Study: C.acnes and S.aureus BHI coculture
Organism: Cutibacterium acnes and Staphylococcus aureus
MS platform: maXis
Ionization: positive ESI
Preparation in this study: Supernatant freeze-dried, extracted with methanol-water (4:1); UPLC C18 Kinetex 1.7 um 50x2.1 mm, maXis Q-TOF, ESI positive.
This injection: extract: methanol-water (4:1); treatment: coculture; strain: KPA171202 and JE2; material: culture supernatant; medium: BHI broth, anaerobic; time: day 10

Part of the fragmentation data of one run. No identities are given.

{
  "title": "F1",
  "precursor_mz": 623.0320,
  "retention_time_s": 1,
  "data": [[623.0322,999],[558.0174,302],[541.0087,112],[540.0066,925],[478.9886,43],[477.9900,361],[475.9949,211],[457.9818,58],[455.9883,186],[415.9731,132],[413.9775,139],[393.9711,197],[353.9555,47],[351.9612,80],[331.9540,95],[291.9384,42],[289.9437,61],[269.9371,45]]
}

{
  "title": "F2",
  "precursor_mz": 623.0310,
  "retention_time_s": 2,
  "data": [[623.0321,999],[559.0203,44],[558.0167,335],[541.0083,114],[540.0058,984],[478.9861,46],[477.9895,374],[475.9941,230],[457.9835,66],[455.9870,192],[415.9723,132],[413.9770,142],[393.9713,213],[373.9644,42],[351.9605,84],[331.9549,117],[289.9435,67],[269.9376,45]]
}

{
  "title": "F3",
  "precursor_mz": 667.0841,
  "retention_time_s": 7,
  "data": [[624.0258,73],[623.0242,66],[622.0320,999],[540.0084,116],[477.9893,71],[393.9863,43],[152.0531,141]]
}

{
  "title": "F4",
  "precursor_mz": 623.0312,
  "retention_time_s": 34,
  "data": [[623.0317,985],[558.0177,319],[541.0101,110],[540.0073,999],[478.9901,47],[477.9907,398],[475.9955,241],[457.9840,68],[455.9886,191],[415.9731,144],[413.9781,145],[393.9720,226],[353.9582,48],[351.9610,92],[331.9554,112],[289.9442,81],[287.9495,47],[269.9376,47]]
}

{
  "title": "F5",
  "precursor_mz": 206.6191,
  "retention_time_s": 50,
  "data": [[176.1209,132],[176.0814,42],[175.0971,62],[166.0590,81],[156.0753,63],[138.0685,93],[130.0517,171],[129.1028,76],[111.0745,101],[110.0711,999]]
}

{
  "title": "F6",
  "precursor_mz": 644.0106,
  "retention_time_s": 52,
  "data": [[644.0120,260],[513.2311,60],[427.1458,54],[413.1333,60],[359.1690,68],[345.1490,129],[327.0526,77],[313.0350,67],[226.9485,114],[207.0505,101],[200.0400,55],[192.0784,75],[191.0764,999],[177.0608,346]]
}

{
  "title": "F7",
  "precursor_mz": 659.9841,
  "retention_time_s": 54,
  "data": [[427.1485,74],[413.1344,74],[362.9270,52],[359.1601,95],[345.1469,112],[343.0273,56],[327.0498,286],[313.0343,163],[259.0649,83],[242.9241,132],[226.9506,314],[207.0519,182],[200.0398,76],[193.0354,80],[192.0778,76],[191.0766,999],[177.0611,379],[158.9633,138]]
}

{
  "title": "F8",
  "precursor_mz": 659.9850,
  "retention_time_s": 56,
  "data": [[413.1413,105],[362.9280,105],[359.1587,68],[345.1508,77],[327.0516,298],[313.0333,177],[259.0648,57],[258.8994,125],[242.9257,436],[226.9507,649],[207.0506,280],[200.0400,114],[193.0365,145],[192.0777,68],[191.0764,999],[177.0615,345],[174.9386,109],[158.9636,191]]
}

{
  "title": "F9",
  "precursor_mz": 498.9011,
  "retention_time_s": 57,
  "data": [[430.2046,59],[226.9512,820],[191.0760,124],[158.9636,999]]
}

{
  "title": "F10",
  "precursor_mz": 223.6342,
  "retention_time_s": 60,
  "data": [[222.1194,111],[213.1257,113],[211.1171,67],[209.0904,48],[205.0964,71],[201.0860,259],[197.1295,65],[195.1134,95],[194.1263,95],[177.1006,101],[175.1183,92],[168.1018,80],[159.0773,246],[155.0816,117],[130.1031,67],[129.1014,999],[111.0924,74],[110.0715,106]]
}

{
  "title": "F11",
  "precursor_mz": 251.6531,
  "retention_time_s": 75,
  "data": [[237.1348,43],[195.1133,999],[194.1292,221],[167.1177,114]]
}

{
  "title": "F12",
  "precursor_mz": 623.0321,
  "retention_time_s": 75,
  "data": [[623.0285,957],[558.0151,289],[541.0087,123],[540.0030,999],[477.9892,443],[475.9930,209],[455.9869,201],[415.9727,148],[413.9768,131],[393.9706,202],[351.9587,78],[350.1168,65],[332.1074,88],[331.9524,107],[289.9427,68],[256.0894,64],[203.0650,63],[148.0605,62]]
}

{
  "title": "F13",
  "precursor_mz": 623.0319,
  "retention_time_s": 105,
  "data": [[623.0320,999],[558.0170,273],[541.0092,133],[540.0057,952],[477.9893,392],[475.9940,205],[457.9840,42],[455.9871,171],[415.9721,123],[413.9761,121],[393.9709,196],[353.9558,42],[351.9597,83],[331.9536,105],[289.9445,64],[269.9369,42]]
}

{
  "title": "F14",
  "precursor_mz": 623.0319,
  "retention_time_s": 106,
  "data": [[623.0319,999],[558.0158,277],[541.0071,107],[540.0057,978],[478.9848,49],[477.9891,351],[475.9929,223],[457.9821,68],[455.9875,196],[415.9704,122],[413.9757,130],[393.9696,224],[373.9644,48],[353.9572,51],[351.9591,89],[331.9535,97],[289.9450,67],[269.9374,44]]
}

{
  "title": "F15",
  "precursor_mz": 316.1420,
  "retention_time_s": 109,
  "data": [[310.1420,549],[286.1367,250],[284.1397,227],[268.1302,262],[240.1351,843],[222.1233,655],[209.0918,379],[205.0964,310],[199.1076,915],[195.1129,401],[185.1624,402],[183.1497,204],[181.0967,328],[166.0525,301],[143.1169,625],[130.0485,364],[129.1009,999],[102.0537,314]]
}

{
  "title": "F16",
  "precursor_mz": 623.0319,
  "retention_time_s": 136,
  "data": [[623.0316,999],[558.0178,282],[541.0078,116],[540.0057,983],[478.9890,45],[477.9888,391],[475.9930,210],[457.9828,52],[455.9871,169],[415.9708,103],[413.9767,114],[393.9710,189],[373.9639,41],[353.9552,45],[351.9595,83],[331.9538,107],[289.9436,56]]
}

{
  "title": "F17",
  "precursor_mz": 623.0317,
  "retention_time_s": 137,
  "data": [[623.0316,960],[558.0171,324],[541.0090,107],[540.0058,999],[477.9893,391],[475.9941,233],[457.9843,74],[455.9866,208],[415.9735,141],[413.9763,158],[395.9649,45],[393.9700,231],[353.9545,50],[351.9583,86],[331.9542,116],[290.9274,47],[289.9435,69],[269.9365,43]]
}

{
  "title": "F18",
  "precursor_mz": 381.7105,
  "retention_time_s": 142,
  "data": [[367.2083,61],[351.1656,58],[343.2343,90],[327.1557,59],[297.1461,103],[258.0780,66],[257.1560,60],[240.1345,208],[240.0983,78],[239.1488,269],[239.1132,76],[215.1385,408],[181.0976,173],[147.0446,87],[137.0784,57],[136.0747,999],[129.1007,436],[119.0477,93]]
}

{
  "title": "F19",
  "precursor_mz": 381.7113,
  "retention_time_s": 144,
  "data": [[367.2090,62],[351.1701,54],[297.1443,59],[266.1516,45],[257.1246,62],[240.1326,244],[239.1513,226],[239.1116,107],[215.1384,500],[211.1180,71],[181.0957,157],[147.0431,98],[138.0537,68],[137.0771,97],[136.0752,999],[129.1014,383],[129.0653,47],[119.0480,85]]
}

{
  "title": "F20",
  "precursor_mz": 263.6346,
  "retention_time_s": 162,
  "data": [[251.1496,171],[245.1414,49],[244.1677,168],[228.1165,116],[227.1140,796],[213.1227,45],[209.1028,211],[181.1073,107],[166.0612,115],[157.1350,98],[156.0752,85],[143.1189,121],[141.0645,61],[136.0746,46],[111.0709,54],[110.0717,999],[102.0539,48],[96.0453,44]]
}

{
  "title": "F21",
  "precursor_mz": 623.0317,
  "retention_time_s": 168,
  "data": [[623.0311,884],[558.0165,336],[541.0068,109],[540.0059,999],[478.9885,50],[477.9888,370],[475.9944,219],[457.9836,71],[455.9872,199],[415.9738,137],[413.9764,128],[393.9691,225],[353.9563,51],[351.9601,80],[331.9537,113],[290.9281,43],[289.9442,62],[287.9478,42]]
}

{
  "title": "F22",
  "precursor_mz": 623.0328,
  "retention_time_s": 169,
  "data": [[623.0324,969],[558.0167,344],[541.0076,102],[540.0060,999],[477.9900,396],[475.9927,227],[457.9823,63],[455.9868,172],[415.9727,121],[413.9757,139],[395.9668,45],[393.9709,182],[351.9588,78],[331.9544,101],[291.9398,42],[289.9424,50],[269.9365,44],[259.0925,51]]
}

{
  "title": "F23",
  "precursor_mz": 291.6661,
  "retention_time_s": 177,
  "data": [[254.1467,123],[250.1162,98],[247.1055,130],[240.1340,951],[239.1536,90],[216.1410,130],[215.1392,636],[195.1096,98],[195.0779,150],[169.1310,130],[159.0950,84],[137.0771,84],[136.0770,171],[130.1046,121],[130.0515,88],[129.1026,999],[129.0658,230],[110.0723,206]]
}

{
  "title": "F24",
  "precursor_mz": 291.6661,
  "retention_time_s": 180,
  "data": [[254.1493,116],[247.1061,264],[241.1351,179],[240.1343,999],[240.1010,75],[222.1233,179],[216.1427,117],[215.1390,670],[212.1039,71],[195.1134,73],[195.0744,102],[169.1325,156],[167.0840,72],[136.0748,234],[130.1062,86],[129.1012,823],[129.0642,79],[107.0480,92]]
}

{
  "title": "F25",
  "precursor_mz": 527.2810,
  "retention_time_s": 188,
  "data": [[527.2853,518],[431.2395,156],[430.2299,565],[361.1971,149],[341.2141,195],[331.1611,159],[323.1664,211],[315.1704,195],[313.1504,236],[244.1662,225],[240.1367,195],[227.1190,151],[226.1188,999],[223.1562,346],[205.1149,238],[203.1060,331],[198.1235,363],[183.1464,189]]
}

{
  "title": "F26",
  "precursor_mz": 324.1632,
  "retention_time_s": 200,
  "data": [[273.1374,103],[272.1348,999],[271.1491,60],[255.1080,62],[229.1557,102],[213.0861,92],[210.0887,47],[200.1499,75],[183.1478,98],[178.0887,50]]
}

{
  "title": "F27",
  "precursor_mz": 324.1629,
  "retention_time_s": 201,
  "data": [[273.1379,140],[272.1353,999],[271.1499,51],[255.1088,55],[229.1543,82],[213.0876,83],[210.0894,44],[200.1503,81],[183.1497,73],[183.1232,48]]
}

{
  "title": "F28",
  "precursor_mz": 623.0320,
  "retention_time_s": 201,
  "data": [[623.0328,999],[558.0165,313],[541.0089,117],[540.0059,951],[477.9902,309],[475.9940,186],[457.9838,64],[455.9880,196],[415.9731,118],[413.9778,140],[395.9663,39],[393.9704,196],[353.9553,41],[351.9599,67],[333.9513,43],[331.9520,97],[329.9601,40],[289.9433,61]]
}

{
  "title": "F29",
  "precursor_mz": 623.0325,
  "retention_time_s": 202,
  "data": [[623.0327,999],[558.0170,348],[541.0068,123],[540.0068,996],[478.9899,59],[477.9903,381],[475.9944,238],[457.9822,69],[455.9872,155],[415.9718,140],[413.9763,132],[393.9705,219],[353.9560,62],[351.9604,83],[331.9549,106],[290.9283,49],[289.9422,61],[287.9484,46]]
}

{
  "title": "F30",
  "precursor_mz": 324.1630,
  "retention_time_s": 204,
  "data": [[273.1382,133],[272.1357,999],[271.1516,59],[269.1608,47],[255.1084,61],[229.1546,85],[213.0874,90],[210.0885,70],[200.1508,92],[183.1488,68],[178.0902,65],[112.0864,40]]
}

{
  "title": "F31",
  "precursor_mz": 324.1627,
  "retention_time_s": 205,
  "data": [[273.1382,117],[272.1349,999],[271.1514,56],[269.1600,45],[255.1095,67],[229.1542,85],[213.0867,84],[210.0887,48],[200.1503,91],[183.1486,66],[178.0899,46],[112.0863,45]]
}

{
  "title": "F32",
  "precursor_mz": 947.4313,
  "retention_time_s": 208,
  "data": [[947.4314,999],[733.3248,91],[732.3215,304],[731.3206,844],[714.3201,162],[713.3062,395],[695.2993,194],[630.2721,155],[612.2628,87],[604.3064,166],[603.2964,527],[543.2409,112],[446.1884,96],[387.1873,199],[369.1764,200],[345.1402,121],[217.1176,201],[199.1072,81]]
}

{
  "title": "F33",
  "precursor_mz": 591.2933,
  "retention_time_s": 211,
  "data": [[591.2941,182],[425.2163,64],[424.7164,113],[379.2091,100],[361.1976,129],[333.1490,141],[332.1454,999],[314.1352,60],[251.1495,237],[244.1275,83],[235.0916,291],[224.1578,61],[223.1546,417],[187.1068,62],[185.0913,292],[157.0973,107],[129.1009,65],[110.0711,157]]
}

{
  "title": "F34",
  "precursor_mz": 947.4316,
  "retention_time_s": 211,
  "data": [[947.4342,999],[732.3243,206],[731.3178,909],[714.3054,119],[713.3120,580],[695.2942,195],[630.2772,143],[612.2631,140],[604.3063,203],[603.2961,672],[543.2409,172],[387.1895,247],[369.1764,310],[351.1678,130],[345.1371,200],[244.1298,448],[217.1167,294],[199.1088,123]]
}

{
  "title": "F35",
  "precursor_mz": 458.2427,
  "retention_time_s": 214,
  "data": [[444.2412,76],[373.1713,128],[245.0780,56],[244.1281,172],[242.1502,132],[240.1349,163],[239.1506,87],[230.1135,110],[213.0862,51],[204.1053,89],[203.1022,999],[201.1231,52],[187.1064,58],[185.0925,73],[183.1478,75],[147.0765,68],[131.1165,68],[129.1015,201]]
}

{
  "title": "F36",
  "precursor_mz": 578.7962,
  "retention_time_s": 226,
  "data": [[578.7953,135],[576.2869,67],[469.2047,80],[429.2264,60],[401.2393,53],[330.1654,204],[314.1702,82],[313.1557,51],[312.1552,133],[247.1294,63],[226.1179,53],[218.1225,130],[217.1180,999],[215.1377,59],[215.1022,85],[197.1272,63],[187.1073,134],[129.1011,65]]
}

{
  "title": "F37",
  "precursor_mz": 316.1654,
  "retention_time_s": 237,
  "data": [[273.1378,133],[272.1349,999],[255.1088,84],[229.1541,95],[227.1134,45],[213.0864,115],[200.1497,129],[183.1234,75]]
}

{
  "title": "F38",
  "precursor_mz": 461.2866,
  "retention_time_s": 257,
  "data": [[330.1921,47],[252.1527,85],[251.1494,581],[224.1572,118],[223.1552,999],[211.1431,51],[206.1287,84],[183.1481,120],[178.1332,326],[138.0659,64],[136.0761,42],[129.1029,65],[120.0814,56],[110.0702,726]]
}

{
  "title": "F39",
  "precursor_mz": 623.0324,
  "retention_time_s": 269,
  "data": [[623.0299,999],[559.0192,40],[558.0156,288],[541.0070,99],[540.0048,878],[478.9879,46],[477.9879,312],[475.9926,186],[457.9841,47],[455.9873,169],[415.9717,115],[413.9760,112],[393.9705,181],[373.9625,36],[353.9561,37],[351.9597,69],[331.9532,97],[289.9430,59]]
}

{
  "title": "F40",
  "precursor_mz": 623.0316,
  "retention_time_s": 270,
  "data": [[623.0319,999],[559.0186,42],[558.0168,318],[541.0080,113],[540.0055,944],[478.9858,42],[477.9888,380],[475.9931,216],[457.9831,57],[455.9863,191],[415.9727,125],[413.9769,142],[395.9666,45],[393.9705,217],[353.9560,46],[351.9598,84],[331.9535,107],[289.9431,58]]
}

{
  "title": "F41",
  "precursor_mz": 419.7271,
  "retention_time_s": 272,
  "data": [[400.2033,46],[399.2025,178],[365.2182,164],[338.2253,77],[337.2239,457],[252.1343,246],[246.1320,42],[245.1279,187],[240.1705,145],[231.1175,102],[230.1129,999],[217.1333,304],[213.0875,241],[184.1516,44],[183.1487,341],[155.0810,384],[133.0598,68]]
}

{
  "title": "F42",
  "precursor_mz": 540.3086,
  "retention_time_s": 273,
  "data": [[537.3029,105],[519.2922,45],[426.2683,43],[409.2423,95],[391.2337,60],[316.1861,68],[308.1966,121],[230.1128,45],[228.1335,113],[216.1424,111],[215.1383,999],[211.1438,57],[201.1417,67],[200.1386,737],[195.1122,51],[183.1120,109],[155.1172,91],[141.1016,49]]
}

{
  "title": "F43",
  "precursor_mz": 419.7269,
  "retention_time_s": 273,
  "data": [[400.2045,47],[399.2011,232],[365.2177,190],[338.2239,85],[337.2230,471],[302.1501,44],[252.1344,263],[245.1276,206],[240.1696,135],[231.1145,106],[230.1126,999],[224.1374,49],[218.1369,50],[217.1327,346],[213.0858,245],[183.1482,413],[155.0800,398],[133.0598,68]]
}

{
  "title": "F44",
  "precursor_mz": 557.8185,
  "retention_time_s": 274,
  "data": [[428.2501,239],[410.2419,263],[400.2553,389],[382.2454,197],[365.2183,409],[337.2235,574],[315.1661,908],[297.1554,999],[287.1711,344],[269.1605,235],[245.1295,367],[244.1659,402],[235.1440,696],[228.1333,228],[217.1334,654],[215.1386,197],[171.1124,205],[136.0748,708]]
}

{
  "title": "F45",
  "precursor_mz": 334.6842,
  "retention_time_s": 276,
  "data": [[326.1686,62],[309.1488,138],[264.1346,105],[239.1386,92],[230.1571,86],[229.1537,570],[229.1216,48],[213.1020,78],[212.1026,733],[202.1256,146],[201.1226,999],[195.0755,222],[184.1053,218],[183.1470,60],[183.1120,50],[167.0809,327],[156.1007,236],[141.1038,88]]
}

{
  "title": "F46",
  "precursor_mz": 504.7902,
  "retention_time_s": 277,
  "data": [[469.2480,43],[468.2447,173],[438.2712,60],[339.2018,112],[325.1866,81],[249.1596,131],[231.1168,74],[230.1581,140],[230.1134,688],[229.1543,999],[226.1184,210],[215.1384,72],[213.0865,148],[197.1283,60],[169.1328,46],[136.0750,168]]
}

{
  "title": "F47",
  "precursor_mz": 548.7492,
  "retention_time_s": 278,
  "data": [[500.2094,82],[483.1827,123],[466.1568,67],[372.1526,58],[369.1397,172],[337.1141,65],[272.1597,59],[258.1078,106],[243.1079,147],[241.0816,195],[230.1579,108],[229.1540,999],[226.0820,71],[215.1384,200],[213.0863,77],[195.0758,67],[183.1493,78],[101.0703,72]]
}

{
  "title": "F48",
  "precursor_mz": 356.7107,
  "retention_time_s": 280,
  "data": [[337.1987,164],[320.1729,157],[300.1725,140],[245.1845,187],[241.1465,115],[240.1455,999],[230.1588,115],[229.1551,839],[227.1747,180],[223.1194,400],[217.1331,145],[212.1489,149],[199.1796,726],[197.1026,159],[183.1221,289],[181.0972,188],[153.1030,194],[141.1014,221]]
}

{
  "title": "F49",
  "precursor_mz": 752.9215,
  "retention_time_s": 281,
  "data": [[751.3646,969],[654.3625,193],[653.3611,537],[638.3507,251],[636.3410,135],[635.3511,196],[540.2764,113],[490.2381,188],[489.2332,643],[453.2451,327],[360.1909,120],[340.1616,221],[326.1710,176],[316.1857,147],[263.1383,310],[261.1222,140],[226.1182,117],[215.1384,999]]
}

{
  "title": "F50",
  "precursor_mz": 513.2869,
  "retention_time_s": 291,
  "data": [[486.2705,67],[472.2896,139],[456.2670,83],[455.2636,286],[427.2690,116],[358.2108,76],[343.1835,44],[342.1801,241],[246.1164,115],[245.1131,999],[227.1023,64],[217.1327,113],[209.0910,50],[199.1427,81],[195.1112,63],[171.1482,214],[120.0798,77]]
}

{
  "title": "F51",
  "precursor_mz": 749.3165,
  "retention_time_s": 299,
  "data": [[489.2304,404],[472.2397,489],[439.1465,413],[428.2155,507],[360.1903,406],[355.1614,330],[310.1016,369],[282.1089,300],[263.1378,444],[245.1147,577],[244.1312,583],[240.1001,238],[230.1127,454],[229.1549,999],[226.1209,382],[213.1211,596],[212.1053,240],[132.1013,246]]
}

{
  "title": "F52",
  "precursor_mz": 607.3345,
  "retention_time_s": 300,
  "data": [[594.3222,63],[399.2027,52],[376.2221,42],[366.2218,43],[365.2185,173],[338.2267,50],[337.2226,227],[252.1342,57],[245.1288,62],[231.1165,119],[230.1130,999],[217.1337,58],[213.1595,123],[213.0864,100],[185.1645,96],[183.1484,70],[155.0809,46],[136.0752,75]]
}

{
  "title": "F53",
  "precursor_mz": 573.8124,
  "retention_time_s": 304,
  "data": [[558.2535,250],[486.2722,243],[475.7461,232],[475.2448,465],[474.7421,999],[455.2642,306],[426.2181,299],[425.2072,166],[344.1829,519],[342.1813,237],[245.1265,194],[229.1536,180],[227.1023,455],[217.1320,230],[215.1390,189],[199.1437,607],[199.1060,279],[171.1488,986]]
}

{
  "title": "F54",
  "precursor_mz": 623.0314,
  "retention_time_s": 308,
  "data": [[623.0306,999],[559.0201,47],[558.0156,329],[541.0092,114],[540.0048,931],[478.9840,43],[477.9888,360],[475.9929,215],[457.9816,69],[455.9863,181],[415.9718,139],[413.9754,119],[393.9702,199],[353.9553,43],[351.9587,75],[331.9525,104],[289.9446,51]]
}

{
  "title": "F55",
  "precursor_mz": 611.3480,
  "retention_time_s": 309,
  "data": [[584.3226,75],[583.3232,191],[555.3286,45],[472.2928,50],[455.2631,102],[395.2646,88],[355.1624,60],[342.1818,115],[296.1965,191],[246.1169,139],[245.1132,999],[242.1525,68],[230.1130,100],[229.1545,62],[197.1273,117],[169.1322,60],[120.0822,50],[116.0711,46]]
}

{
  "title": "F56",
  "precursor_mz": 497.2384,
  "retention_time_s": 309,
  "data": [[460.1808,158],[358.1344,602],[352.2062,213],[351.2018,641],[267.1157,160],[266.1130,674],[261.1223,144],[247.1037,317],[243.1476,414],[233.1280,485],[230.0773,510],[229.1562,205],[211.1442,172],[185.0566,137],[183.1484,748],[146.0950,179],[136.0745,579],[116.0695,999]]
}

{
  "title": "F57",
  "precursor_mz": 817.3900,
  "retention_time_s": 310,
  "data": [[817.3917,165],[808.4928,175],[728.2200,272],[727.2170,999],[680.3997,163],[630.2439,180],[629.2408,581],[581.3280,99],[580.1646,108],[482.1897,154],[468.2451,107],[259.0921,149],[244.1301,277],[230.1154,104],[229.1541,150],[228.1676,120],[226.1190,84],[129.1017,173]]
}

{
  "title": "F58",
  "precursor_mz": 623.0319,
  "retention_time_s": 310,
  "data": [[623.0312,999],[558.0161,311],[541.0084,113],[540.0048,925],[478.9878,37],[477.9890,337],[475.9930,220],[457.9786,53],[455.9861,169],[415.9706,141],[413.9763,138],[393.9697,200],[353.9549,45],[351.9590,72],[331.9525,102],[290.9272,41],[289.9435,56],[287.9474,37]]
}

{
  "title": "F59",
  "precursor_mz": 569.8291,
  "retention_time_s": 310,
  "data": [[455.2623,704],[427.2731,308],[358.1989,806],[342.1835,708],[245.1191,999],[244.1299,427],[243.1340,457],[230.1116,526],[229.1546,637],[227.1032,705],[226.1153,333],[217.1339,376],[215.1372,438],[199.1433,631],[199.1074,573],[197.1263,409],[186.1235,335],[171.1493,648]]
}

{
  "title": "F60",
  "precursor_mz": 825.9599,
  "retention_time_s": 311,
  "data": [[726.4220,198],[725.4186,567],[708.4083,103],[707.4094,226],[626.3533,170],[584.3265,140],[583.3231,331],[472.2404,68],[440.2502,139],[395.2633,112],[345.1852,239],[344.1814,999],[331.1620,139],[296.1976,100],[230.1149,175],[229.1546,118],[227.1024,214],[199.1059,92]]
}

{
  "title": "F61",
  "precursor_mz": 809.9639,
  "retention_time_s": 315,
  "data": [[361.1944,218],[360.1910,999],[263.1383,126]]
}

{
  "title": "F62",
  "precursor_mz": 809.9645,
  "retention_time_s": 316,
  "data": [[361.1931,216],[360.1918,999],[263.1388,137]]
}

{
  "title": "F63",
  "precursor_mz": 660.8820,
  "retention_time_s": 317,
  "data": [[584.3261,159],[583.3256,239],[472.2916,84],[455.2660,164],[395.2671,217],[345.1851,210],[344.1818,999],[342.1810,110],[296.1970,354],[247.1284,105],[245.1122,215],[229.1549,129],[229.1181,154],[228.1058,100],[227.1025,482],[199.1073,228],[197.1281,238],[169.1323,101]]
}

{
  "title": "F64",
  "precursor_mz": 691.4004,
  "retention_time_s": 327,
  "data": [[584.3252,259],[583.3218,757],[478.2650,316],[455.2617,331],[427.2681,161],[421.2415,189],[393.2466,170],[344.1794,999],[342.1775,329],[298.1365,129],[279.1324,165],[272.1597,182],[245.1250,161],[244.1264,158],[229.1540,191],[227.1008,516],[215.1379,505],[199.1072,282]]
}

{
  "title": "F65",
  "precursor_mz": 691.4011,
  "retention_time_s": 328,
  "data": [[583.3226,179],[479.2680,112],[478.2646,508],[455.2637,105],[421.2430,279],[393.2454,258],[385.2422,240],[344.1792,305],[342.1777,104],[308.1599,93],[280.1653,152],[273.1642,86],[272.1593,525],[227.1004,144],[216.1402,118],[215.1386,999],[209.0918,80],[155.0808,108]]
}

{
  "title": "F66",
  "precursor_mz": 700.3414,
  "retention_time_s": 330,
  "data": [[647.2994,62],[534.2191,202],[516.2117,54],[480.2108,57],[441.2502,69],[440.2478,285],[435.2247,72],[343.1953,51],[314.1330,195],[245.1155,66],[243.0985,164],[230.1568,150],[229.1544,999],[215.1014,60],[212.1042,218],[200.1394,53],[199.0702,55],[183.1500,71]]
}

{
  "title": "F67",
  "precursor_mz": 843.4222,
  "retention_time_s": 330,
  "data": [[843.4244,999],[746.3593,6],[745.3574,30],[744.3564,72],[604.3510,20],[603.3489,69],[504.2816,10],[407.2267,6],[215.1398,7]]
}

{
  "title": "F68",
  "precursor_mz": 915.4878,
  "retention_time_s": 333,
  "data": [[627.3464,199],[583.3208,131],[472.2953,111],[399.2052,115],[386.2103,154],[384.2286,180],[383.2291,999],[342.1814,116],[292.1026,121],[289.1529,446],[286.1748,183],[274.0914,253],[261.1593,293],[245.1138,350],[230.1108,142],[229.1530,463],[217.1313,211],[204.0866,180]]
}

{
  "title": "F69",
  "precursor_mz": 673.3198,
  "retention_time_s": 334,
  "data": [[268.1370,45],[267.1347,302],[245.1300,135],[244.1279,999],[229.1530,62],[227.1049,76],[226.1146,46],[147.0757,171]]
}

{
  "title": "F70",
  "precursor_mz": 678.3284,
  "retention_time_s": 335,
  "data": [[648.3054,61],[647.3015,126],[535.2239,83],[534.2177,238],[516.2064,80],[498.1999,68],[440.2505,202],[343.1989,62],[314.1483,62],[270.1078,101],[244.1285,177],[242.1152,63],[230.1578,182],[230.1127,75],[229.1544,999],[212.1017,277],[199.0706,250],[167.0838,91]]
}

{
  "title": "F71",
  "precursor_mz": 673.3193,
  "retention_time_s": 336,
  "data": [[267.1329,235],[245.1311,74],[244.1283,999],[227.1017,52],[147.0752,237]]
}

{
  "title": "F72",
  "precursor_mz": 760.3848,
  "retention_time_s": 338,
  "data": [[760.3845,999],[661.3112,187],[603.3430,170],[589.3157,82],[504.2794,50],[344.1798,95],[263.1429,74],[259.1012,59],[245.1293,129],[244.1278,157],[229.1542,238],[229.1161,58],[227.1005,79],[226.1190,63],[215.1365,55],[199.0721,59],[136.0633,51],[120.0845,68]]
}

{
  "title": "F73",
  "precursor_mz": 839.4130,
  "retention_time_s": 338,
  "data": [[644.3351,211],[643.3323,508],[496.2748,258],[480.2140,114],[468.2793,95],[398.2161,133],[397.2077,722],[369.2151,223],[331.1248,82],[285.1263,156],[284.1244,999],[256.1270,94],[247.1291,130],[245.1157,118],[244.1322,137],[230.1159,137],[229.1531,85],[215.1360,79]]
}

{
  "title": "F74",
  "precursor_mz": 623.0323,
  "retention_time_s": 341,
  "data": [[623.0325,999],[559.0173,43],[558.0159,318],[541.0095,116],[540.0061,959],[477.9889,383],[475.9942,227],[457.9832,53],[455.9879,191],[415.9734,144],[413.9780,143],[393.9706,221],[373.9625,46],[353.9542,57],[351.9606,95],[333.9491,44],[331.9529,106],[289.9449,59]]
}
